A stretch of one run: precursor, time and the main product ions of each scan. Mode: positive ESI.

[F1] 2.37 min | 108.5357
masses: [86.5113, 97.5167, 98.4886, 98.5121]
heights: [11, 8, 9, 100]

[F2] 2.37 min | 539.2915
masses: [86.0963, 101.1060, 129.1003, 130.0485, 498.4929, 507.4973, 507.9985, 509.9977, 536.5594, 539.2943]
heights: [85, 76, 100, 62, 57, 90, 66, 95, 96, 90]

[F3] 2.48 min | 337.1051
masses: [136.0622, 238.0119, 238.9529, 240.9660, 301.0418, 307.9311, 313.2039, 319.2890, 327.1138, 337.1048]
heights: [7, 7, 7, 7, 7, 7, 8, 12, 7, 100]

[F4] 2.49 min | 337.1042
masses: [129.1024, 191.0553, 260.0036, 313.0768, 315.1099, 317.1783, 325.8607, 332.3994, 335.1595, 337.1087]
heights: [9, 7, 10, 8, 9, 8, 11, 10, 9, 100]

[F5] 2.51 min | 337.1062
masses: [115.9448, 120.0841, 152.1128, 162.0008, 204.0216, 206.9583, 299.1491, 332.2478, 335.1321, 337.1045]
heights: [10, 11, 12, 10, 13, 12, 15, 15, 11, 100]

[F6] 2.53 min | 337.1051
masses: [124.0726, 171.1159, 206.0229, 268.0932, 281.0895, 292.9366, 308.1330, 331.2169, 335.0244, 337.1034]
heights: [7, 7, 7, 9, 10, 7, 9, 7, 7, 100]

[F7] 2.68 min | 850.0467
masses: [291.9832, 328.9655, 500.0763, 563.9577, 675.9894, 807.8794, 807.9999, 809.0107, 847.8250, 850.0547]
heights: [6, 7, 8, 9, 13, 6, 100, 21, 9, 31]

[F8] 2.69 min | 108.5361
masses: [86.0098, 87.0063, 93.0197, 96.0079]
heights: [67, 92, 100, 100]

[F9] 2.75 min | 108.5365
masses: [86.0574, 87.0036, 88.0238, 90.9466, 96.0107, 105.0121, 105.9137]
heights: [75, 100, 54, 34, 57, 57, 21]

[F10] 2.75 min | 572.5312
masses: [86.0955, 150.0578, 169.0980, 213.0663, 311.1742, 471.2307, 526.5108, 527.0089, 545.9592, 547.0202]
heights: [14, 13, 9, 10, 9, 10, 100, 18, 10, 12]

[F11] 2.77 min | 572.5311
masses: [191.0863, 214.0916, 247.9317, 395.4709, 475.0118, 526.5047, 527.0060, 547.0205, 563.5233, 564.0267]
heights: [11, 12, 12, 16, 12, 100, 33, 12, 17, 13]

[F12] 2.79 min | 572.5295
masses: [84.0792, 86.0980, 129.0990, 131.0024, 147.1112, 526.5107, 527.0096, 536.7255, 541.3536, 547.0123]
heights: [17, 20, 15, 13, 14, 100, 13, 15, 13, 13]

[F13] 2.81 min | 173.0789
masses: [83.0870, 88.0145, 90.8957, 132.0056, 143.9950, 146.9925, 150.0166, 151.9355, 166.0176, 173.0785]
heights: [12, 9, 14, 11, 12, 10, 61, 12, 12, 100]

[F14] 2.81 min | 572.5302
masses: [131.0834, 149.0116, 167.0249, 201.1240, 283.1517, 349.1876, 426.1121, 501.2213, 526.5075, 527.0180]
heights: [15, 22, 16, 22, 16, 15, 16, 15, 100, 17]

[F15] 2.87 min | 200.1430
masses: [118.9532, 125.0063, 141.1239, 143.1042, 145.0602, 149.0102, 156.0742, 170.0982, 177.1052, 200.1405]
heights: [10, 12, 9, 10, 8, 11, 10, 19, 10, 100]

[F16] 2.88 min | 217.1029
masses: [149.0136, 151.9380, 155.0658, 174.9560, 176.0460, 179.0243, 185.0363, 188.9972, 192.9941, 217.1059]
heights: [28, 13, 10, 10, 12, 15, 10, 14, 16, 100]

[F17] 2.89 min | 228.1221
masses: [119.9541, 127.0630, 137.0245, 165.1091, 182.1163, 183.1212, 185.0351, 202.9573, 205.0043, 215.1159]
heights: [12, 10, 12, 11, 100, 22, 14, 10, 12, 15]

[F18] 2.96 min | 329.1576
masses: [130.0493, 176.9987, 228.1846, 246.9786, 253.0491, 280.9363, 287.0311, 294.1484, 327.1401, 329.1561]
heights: [8, 9, 8, 13, 7, 8, 8, 8, 8, 100]

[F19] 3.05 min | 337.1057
masses: [112.0737, 163.9743, 165.0078, 176.9707, 189.0098, 271.0732, 313.2128, 335.1278, 335.2287, 337.1053]
heights: [11, 10, 11, 11, 12, 11, 10, 11, 16, 100]

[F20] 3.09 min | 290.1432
masses: [133.0955, 135.0824, 147.0812, 148.0839, 154.1229, 202.9324, 212.1090, 240.1094, 258.1193, 290.1412]
heights: [9, 14, 9, 11, 10, 12, 13, 10, 11, 100]

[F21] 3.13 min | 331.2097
masses: [123.0815, 149.0591, 208.9988, 218.9960, 221.1130, 235.0515, 312.7814, 319.7862, 329.1834, 331.2077]
heights: [6, 14, 6, 7, 7, 6, 8, 8, 19, 100]

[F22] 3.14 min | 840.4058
masses: [126.0219, 337.2494, 462.2694, 463.2708, 480.2800, 481.2791, 498.2877, 516.2989, 517.3004, 518.3080]
heights: [15, 11, 38, 9, 81, 21, 22, 100, 30, 10]

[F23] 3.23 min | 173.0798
masses: [104.0078, 115.0365, 122.0237, 131.9277, 132.0032, 149.9387, 150.0141, 167.0259, 167.9502, 173.0787]
heights: [4, 4, 3, 4, 16, 7, 54, 4, 4, 100]

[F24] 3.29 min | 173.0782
masses: [124.9937, 132.0035, 133.0074, 149.9400, 150.0163, 160.9673, 173.0798]
heights: [10, 21, 9, 19, 29, 5, 100]

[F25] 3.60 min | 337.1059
masses: [89.0585, 268.0220, 269.9819, 273.1498, 283.0094, 288.9999, 303.1203, 309.1007, 316.0132, 316.1524]
heights: [74, 76, 100, 74, 74, 71, 76, 71, 74, 91]

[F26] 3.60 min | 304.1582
masses: [173.1521, 176.0287, 205.9648, 212.1139, 239.9741, 242.0895, 285.1008, 287.1381, 295.9750, 304.1588]
heights: [13, 21, 14, 14, 12, 11, 19, 16, 19, 100]

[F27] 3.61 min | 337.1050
masses: [101.1159, 125.0665, 222.9434, 245.0376, 251.1763, 258.9181, 282.2346, 292.1540, 317.1595, 337.1066]
heights: [6, 11, 6, 5, 10, 7, 7, 5, 8, 100]

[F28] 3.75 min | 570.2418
masses: [186.1207, 325.2741, 518.2468, 526.5165, 530.6553, 552.2233, 554.2448, 555.2819, 567.3461, 570.2416]
heights: [7, 7, 10, 10, 9, 12, 8, 10, 7, 100]

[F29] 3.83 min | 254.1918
masses: [81.0682, 127.1179, 148.1164, 187.0685, 209.0313, 216.1359, 224.1045, 224.1444, 229.9274, 254.1912]
heights: [2, 2, 4, 2, 2, 2, 2, 21, 2, 100]

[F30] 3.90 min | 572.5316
masses: [149.0138, 344.0880, 354.9521, 390.9259, 397.0962, 474.9904, 526.5081, 527.0074, 535.5168, 546.9994]
heights: [32, 11, 17, 12, 12, 11, 100, 30, 17, 12]

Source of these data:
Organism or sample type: Mus musculus
MS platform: maXis
This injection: material: small intestine; treatment: control with PIC
Title: CalTech murine model autism study
